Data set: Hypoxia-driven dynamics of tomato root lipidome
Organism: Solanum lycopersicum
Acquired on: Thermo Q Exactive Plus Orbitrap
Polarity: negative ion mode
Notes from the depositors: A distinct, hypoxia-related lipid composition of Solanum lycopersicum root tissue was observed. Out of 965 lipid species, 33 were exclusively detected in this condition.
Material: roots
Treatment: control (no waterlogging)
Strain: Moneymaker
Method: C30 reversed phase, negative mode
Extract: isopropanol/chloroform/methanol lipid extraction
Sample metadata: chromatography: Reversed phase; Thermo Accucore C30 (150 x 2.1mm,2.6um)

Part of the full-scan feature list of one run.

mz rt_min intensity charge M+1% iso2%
115.9603 4.39 9.9e4 - - -
144.9794 4.39 8.4e4 - - -
144.9164 4.40 1.1e5 - - -
115.9154 4.41 1.0e5 - - -
115.8792 4.42 8.7e4 - - -
144.8652 4.42 8.5e4 - - -
115.9590 4.44 8.3e4 - - -
119.9306 4.48 7.1e4 - - -
100.9245 4.49 4.5e5 - - -
117.9177 4.49 3.8e5 - - -
115.9155 4.49 9.2e4 - - -
115.8800 4.52 7.8e4 - - -
134.8934 4.53 4.7e5 - - -
131.9144 4.53 4.3e5 - - -
144.9162 4.53 1.4e5 - - -
480.3096 4.53 1.3e5 - - -
115.9149 4.53 1.1e5 - - -
144.9783 4.53 1.0e5 - - -
115.9596 4.53 1.0e5 - - -
146.9376 4.53 8.0e4 - - -
112.9799 4.54 6.8e4 - - -
100.9245 4.55 4.7e5 - - -
101.9323 4.56 4.3e5 - - -
115.9151 4.56 1.1e5 - - -
176.9123 4.56 7.1e4 - - -
115.8783 4.57 9.3e4 - - -
144.8649 4.57 9.0e4 - - -
144.9166 4.58 1.2e5 - - -
100.9245 4.64 5.0e5 - - -
115.9152 4.64 1.2e5 - - -
112.9802 4.64 9.2e4 - - -
606.3778 4.64 6.7e4 - - -
117.9177 4.65 4.8e5 - - -
147.9200 4.65 1.7e5 - - -
112.9807 4.65 9.9e4 - - -
115.9605 4.65 9.5e4 - - -
113.0234 4.65 8.6e4 - - -
116.9236 4.65 7.5e4 - - -
146.9221 4.66 1.9e5 - - -
115.8786 4.67 1.1e5 - - -
144.8653 4.67 9.2e4 - - -
112.9449 4.67 7.9e4 - - -
131.9144 4.70 3.9e5 - - -
144.9774 4.71 8.2e4 - - -
408.1610 4.71 6.8e4 1 30 -
193.9306 4.71 6.6e4 1 22 -
115.9152 4.74 1.3e5 - - -
100.9245 4.77 4.4e5 - - -
121.0281 4.80 1.4e5 - - -
386.1404 4.80 1.4e5 - - -
131.9144 4.82 4.1e5 - - -
117.9238 4.82 1.5e5 - - -
135.8936 4.82 7.3e4 - - -
122.0234 4.83 7.1e4 - - -
100.9245 4.84 4.2e5 - - -
130.9277 4.84 3.0e5 - - -
226.9780 4.85 3.7e5 1 5 -
112.9463 4.85 8.5e4 - - -
428.1870 4.85 8.1e4 1 30 -
117.9177 4.86 4.9e5 - - -
349.2419 4.86 1.4e5 1 20 -
115.9150 4.86 1.1e5 - - -
112.9801 4.86 1.1e5 - - -
146.9377 4.86 7.6e4 - - -
114.9327 4.87 4.3e5 - - -
101.9323 4.87 4.2e5 - - -
113.0229 4.87 1.4e5 - - -
115.9595 4.87 1.2e5 1 12 -
144.9788 4.87 9.7e4 1 11 -
134.8934 4.88 5.3e5 - - -
160.9782 4.89 1.4e5 - - -
158.9898 4.89 7.9e4 - - -
118.9314 4.90 8.2e4 - - -
158.9813 4.90 7.5e4 - - -
112.9807 4.92 1.0e5 - - -
279.2329 4.92 8.4e4 - - -
380.1645 4.92 7.5e4 - - -
538.1331 4.93 9.9e4 1 45 -
116.9237 4.93 6.6e4 - - -
422.1616 4.94 6.8e4 - - -
379.1582 4.95 4.0e5 1 25 -
113.0231 4.96 1.2e5 - - -
146.9222 4.97 1.9e5 - - -
101.9323 4.99 4.0e5 - - -
115.8797 5.00 9.2e4 - - -
144.8668 5.00 8.5e4 - - -
134.8934 5.02 4.7e5 - - -
144.9801 5.02 7.5e4 - - -
144.9163 5.03 1.2e5 - - -
101.9227 5.04 1.4e5 - - -
115.9153 5.05 1.1e5 - - -
100.9245 5.08 4.4e5 - - -
131.9143 5.08 3.9e5 - - -
386.1403 5.09 1.3e5 - - -
144.9164 5.11 1.1e5 - - -
112.9803 5.11 7.5e4 - - -
100.9245 5.12 4.3e5 - - -
144.8651 5.12 9.8e4 - - -
115.8785 5.13 1.0e5 - - -
114.9326 5.14 3.9e5 - - -
112.9802 5.14 7.1e4 - - -
130.9277 5.15 2.8e5 - - -
134.9205 5.15 1.6e5 - - -
115.9153 5.15 1.1e5 - - -
116.9237 5.16 7.8e4 - - -
100.9245 5.17 5.0e5 - - -
113.0227 5.17 9.9e4 - - -
131.9144 5.18 4.0e5 - - -
130.9277 5.19 2.0e5 - - -
115.9154 5.22 1.0e5 - - -
115.9602 5.24 9.2e4 - - -
144.9794 5.24 8.7e4 - - -
144.9168 5.25 1.1e5 - - -
163.8963 5.25 7.4e4 - - -
115.8792 5.26 9.1e4 - - -
257.9084 5.30 4.1e5 - - -
100.9245 5.30 3.4e5 - - -
144.9775 5.30 8.7e4 - - -
115.9588 5.30 8.5e4 - - -
289.8465 5.30 6.4e4 - - -
144.8661 5.31 8.4e4 - - -
144.9162 5.35 1.0e5 - - -
115.9151 5.35 9.6e4 - - -
144.9784 5.35 9.2e4 - - -
287.9036 5.36 6.5e4 - - -
293.8697 5.37 9.6e4 - - -
130.9277 5.38 2.4e5 - - -
244.8485 5.38 1.1e5 - - -
100.9245 5.39 4.2e5 - - -
117.9177 5.39 4.0e5 - - -
665.3579 5.39 1.3e5 1 37 -
131.9144 5.40 3.8e5 - - -
101.9227 5.45 1.2e5 - - -
144.9165 5.45 9.7e4 - - -
134.8934 5.46 5.0e5 - - -
115.9595 5.46 1.0e5 - - -
100.9245 5.49 3.5e5 - - -
144.9791 5.51 8.3e4 - - -
100.9245 5.52 3.8e5 - - -
115.8782 5.53 7.5e4 - - -
144.8648 5.53 7.1e4 - - -
134.9205 5.57 1.4e5 - - -
144.8666 5.57 9.0e4 - - -
115.8795 5.57 9.0e4 - - -
131.9144 5.58 3.5e5 - - -
134.8934 5.62 5.0e5 - - -
115.9152 5.62 9.6e4 - - -
144.9163 5.63 1.1e5 - - -
118.9314 5.63 6.6e4 - - -
100.9245 5.64 4.1e5 - - -
112.9803 5.64 6.4e4 - - -
115.8781 5.66 7.6e4 - - -
144.8646 5.66 7.3e4 - - -
213.9180 5.67 1.3e5 - - -
100.9245 5.67 3.9e5 - - -
144.9174 5.72 9.3e4 - - -
119.9229 5.72 8.8e4 - - -
335.9122 5.72 7.6e4 1 31 -
115.8800 5.72 7.1e4 - - -
112.9800 5.72 6.6e4 - - -
134.8934 5.72 5.4e5 - - -
115.9152 5.72 1.1e5 - - -
371.8858 5.72 1.0e5 1 26 -
131.9143 5.73 3.4e5 - - -
144.9164 5.73 1.1e5 - - -
115.8783 5.74 8.7e4 - - -
112.9802 5.74 7.9e4 - - -
115.9154 5.76 1.0e5 - - -
134.8934 5.77 4.7e5 - - -
144.8647 5.78 7.6e4 - - -
131.9143 5.81 3.0e5 - - -
144.8657 5.81 8.1e4 - - -
100.9245 5.82 3.7e5 - - -
148.9379 5.82 8.1e4 - - -
144.9790 5.84 8.6e4 1 14 -
117.9350 5.85 5.5e5 - - -
117.9177 5.85 3.8e5 - - -
112.9444 5.86 8.1e4 - - -
118.9231 5.88 4.9e5 - - -
146.9222 5.88 1.7e5 - - -
134.9205 5.88 1.5e5 - - -
158.9671 5.88 6.7e4 - - -
101.9323 5.89 3.8e5 - - -
100.9245 5.89 3.8e5 - - -
115.9152 5.89 9.8e4 - - -
112.9800 5.90 1.0e5 - - -
112.9802 5.92 1.2e5 - - -
117.0179 5.92 1.2e5 - - -
128.9272 5.92 1.0e5 - - -
137.0232 5.92 1.0e5 - - -
144.8670 5.97 7.0e4 - - -
144.9782 6.01 8.2e4 - - -
468.1431 6.01 6.5e4 - - -
118.9228 6.02 5.3e5 - - -
115.9594 6.02 9.7e4 1 15 -
117.9177 6.03 4.4e5 1 4 -
112.9805 6.03 1.1e5 - - -
115.9155 6.03 1.0e5 - - -
144.9166 6.03 1.0e5 - - -
115.8797 6.06 8.5e4 - - -
115.9154 6.07 8.5e4 - - -
112.9803 6.08 1.1e5 - - -
384.1611 6.08 6.8e4 - - -
113.0228 6.09 1.4e5 - - -
485.3484 6.09 1.0e5 - - -
113.0231 6.10 1.4e5 - - -
356.1602 6.12 1.2e5 1 26 -
112.9875 6.12 9.6e4 - - -
158.9672 6.12 8.6e4 - - -
158.9898 6.12 7.4e4 - - -
398.1614 6.13 1.1e5 1 18 -
159.0388 6.13 7.9e4 - - -
301.2385 6.13 6.7e4 - - -
514.1330 6.14 2.1e5 1 41 13
255.2328 6.15 8.3e4 - - -
159.9778 6.16 4.8e5 - - -
226.9781 6.16 4.4e5 - - -
160.9782 6.16 1.6e5 - - -
112.9803 6.16 1.4e5 - - -
248.9602 6.16 1.3e5 - - -
112.9448 6.16 1.3e5 - - -
158.9679 6.16 9.4e4 - - -
158.9086 6.16 9.0e4 - - -
158.9689 6.16 8.0e4 - - -
160.9728 6.18 4.2e5 1 4 -
113.9875 6.18 3.8e5 - - -
114.9885 6.18 8.9e4 - - -
112.9463 6.20 7.9e4 - - -
115.9151 6.21 9.4e4 - - -
112.9808 6.21 8.8e4 - - -
112.9805 6.23 1.2e5 - - -
117.9177 6.23 4.0e5 - - -
101.9227 6.23 1.2e5 - - -
144.9162 6.23 1.1e5 - - -
131.9144 6.24 3.3e5 - - -
130.9277 6.24 2.5e5 - - -
115.9153 6.25 1.1e5 - - -
115.8783 6.25 9.3e4 - - -
500.3676 6.29 1.2e5 - - -
134.9205 6.31 1.4e5 - - -
100.9245 6.32 3.8e5 - - -
113.0230 6.32 9.9e4 - - -
144.9781 6.32 8.5e4 - - -
115.9154 6.33 9.1e4 - - -
118.9229 6.38 5.4e5 - - -
382.1761 6.39 1.0e5 - - -
115.8790 6.39 9.5e4 - - -
117.9177 6.40 3.9e5 - - -
112.9802 6.40 9.0e4 - - -
101.9323 6.41 3.7e5 - - -
112.9808 6.41 9.2e4 - - -
116.9237 6.41 7.5e4 - - -
146.9222 6.41 1.9e5 - - -
540.1488 6.41 1.5e5 - - -
112.9454 6.41 8.8e4 - - -
130.9276 6.42 2.6e5 - - -
115.9150 6.42 9.1e4 - - -
381.1739 6.43 4.6e5 - - -
112.9807 6.43 1.3e5 - - -
130.9276 6.46 2.4e5 - - -
115.9598 6.47 1.0e5 - - -
144.9788 6.47 9.0e4 - - -
121.0281 6.49 1.4e5 1 10 -
130.9277 6.51 2.5e5 - - -
134.8934 6.52 4.9e5 - - -
117.9177 6.52 4.3e5 - - -
131.9144 6.52 3.6e5 - - -
417.8758 6.52 3.0e5 1 37 14
144.9164 6.52 1.1e5 - - -
115.9152 6.52 1.0e5 - - -
119.9230 6.52 8.9e4 - - -
257.9085 6.54 3.1e5 - - -
130.9277 6.54 2.4e5 - - -
173.9253 6.55 2.5e5 - - -
144.8658 6.55 8.8e4 - - -
213.9180 6.56 1.0e5 - - -
115.8796 6.56 9.1e4 - - -
499.3641 6.58 4.1e5 - - -
304.8985 6.58 2.4e5 - - -
100.9245 6.61 3.7e5 - - -
144.9794 6.61 8.1e4 - - -
371.8858 6.61 7.1e4 1 30 -
159.0652 6.61 6.8e4 - - -
508.3407 6.62 3.1e5 1 26 7
144.8665 6.62 8.7e4 - - -
100.9245 6.63 3.5e5 - - -
244.8485 6.63 1.0e5 - - -
301.9040 6.63 9.9e4 - - -
134.8934 6.64 5.1e5 - - -
112.9458 6.66 8.5e4 - - -
130.9277 6.66 2.7e5 - - -
115.9152 6.66 1.1e5 - - -
144.8652 6.66 9.3e4 - - -
115.9590 6.68 1.1e5 - - -
100.9245 6.69 3.9e5 - - -
117.9238 6.69 1.5e5 - - -
113.0228 6.69 1.1e5 - - -
144.9173 6.69 1.0e5 - - -
158.9814 6.71 6.9e4 - - -
101.9323 6.72 4.6e5 - - -
114.9327 6.72 3.9e5 - - -
117.9177 6.73 4.9e5 - - -
115.8798 6.77 9.2e4 - - -
144.8671 6.77 8.0e4 - - -
144.9168 6.78 1.1e5 - - -
115.9604 6.78 1.1e5 - - -
112.9801 6.78 9.7e4 - - -
101.9227 6.79 1.3e5 - - -
113.0230 6.79 1.0e5 - - -
144.9778 6.79 9.1e4 - - -
115.9151 6.80 1.2e5 - - -
134.9206 6.83 1.8e5 - - -
144.9163 6.83 1.0e5 - - -
116.9237 6.83 6.8e4 - - -
112.9808 6.85 9.9e4 - - -
130.9277 6.86 2.6e5 - - -
194.0351 6.86 7.4e4 - - -
115.8787 6.87 1.0e5 - - -
113.0238 6.88 7.8e4 - - -
369.1737 6.91 1.1e5 - - -
309.2072 6.92 1.7e5 1 16 -
112.9801 6.92 1.1e5 - - -
112.9808 6.92 7.3e4 - - -
158.9673 6.93 6.7e4 - - -
112.9800 6.95 9.8e4 - - -
117.9177 6.96 5.0e5 - - -
114.9327 6.96 4.3e5 - - -
226.9781 6.96 4.2e5 1 5 -
414.1716 6.96 1.7e5 - - -
112.9450 6.96 9.9e4 - - -
144.8656 6.96 8.9e4 - - -
158.9813 6.96 7.2e4 - - -
112.9807 6.97 9.1e4 - - -
131.9144 6.98 3.2e5 - - -
113.0226 6.98 1.2e5 - - -
115.9591 6.98 1.1e5 - - -
158.9802 6.98 6.8e4 - - -
159.0384 6.98 6.6e4 - - -
115.9152 7.00 1.1e5 - - -
116.9237 7.00 6.9e4 - - -
144.9167 7.01 1.0e5 - - -
112.9802 7.01 9.2e4 - - -
100.9245 7.03 3.3e5 - - -
117.9177 7.06 4.2e5 - - -
144.9799 7.09 7.6e4 - - -
113.0237 7.09 6.7e4 - - -
117.9177 7.15 4.4e5 - - -
100.9245 7.15 3.5e5 - - -
144.9165 7.16 9.8e4 - - -
561.3795 7.17 2.2e5 1 36 9
134.8937 7.20 5.1e5 - - -
100.9245 7.22 3.3e5 - - -
144.9166 7.25 1.1e5 - - -
115.9150 7.25 1.1e5 - - -
418.8762 7.25 1.1e5 - - -
159.0652 7.26 6.6e4 - - -
179.8914 7.29 7.7e4 - - -
228.8534 7.30 6.5e4 - - -
335.9122 7.31 9.4e4 - - -
144.9778 7.32 9.2e4 - - -
117.9177 7.34 5.2e5 - - -
117.9238 7.34 1.6e5 - - -
101.9323 7.37 4.2e5 - - -
100.9245 7.38 4.0e5 - - -
130.9277 7.38 2.9e5 - - -
115.9605 7.38 1.0e5 - - -
115.9150 7.38 1.0e5 - - -
112.9807 7.38 7.2e4 - - -
113.0237 7.39 8.4e4 - - -
115.8794 7.40 1.1e5 - - -
144.8665 7.40 9.3e4 - - -
100.9245 7.40 4.0e5 - - -
113.0227 7.42 1.3e5 - - -
144.9795 7.42 9.6e4 - - -
117.9238 7.48 1.5e5 - - -
115.9158 7.48 8.2e4 - - -
116.9237 7.48 8.1e4 - - -
112.9458 7.48 7.5e4 - - -
115.9154 7.49 1.1e5 - - -
112.9803 7.49 8.3e4 - - -
128.9273 7.52 1.1e5 - - -
115.9150 7.53 1.3e5 - - -
112.9805 7.53 9.6e4 - - -
606.4095 7.55 7.9e4 - - -
144.8651 7.56 1.0e5 - - -
144.9173 7.57 1.2e5 - - -
112.9808 7.57 8.0e4 - - -
605.4061 7.58 2.3e5 - - -
134.9206 7.58 1.7e5 - - -
131.9144 7.59 3.9e5 - - -
115.9155 7.59 1.4e5 - - -
113.0228 7.59 1.3e5 - - -
115.9593 7.59 1.2e5 1 12 -
655.4430 7.59 1.2e5 1 41 -
144.9780 7.59 1.0e5 - - -
116.9237 7.59 9.2e4 - - -
158.9813 7.59 6.7e4 - - -
130.9277 7.60 3.2e5 - - -
115.8797 7.60 1.1e5 - - -
144.8669 7.60 9.9e4 - - -
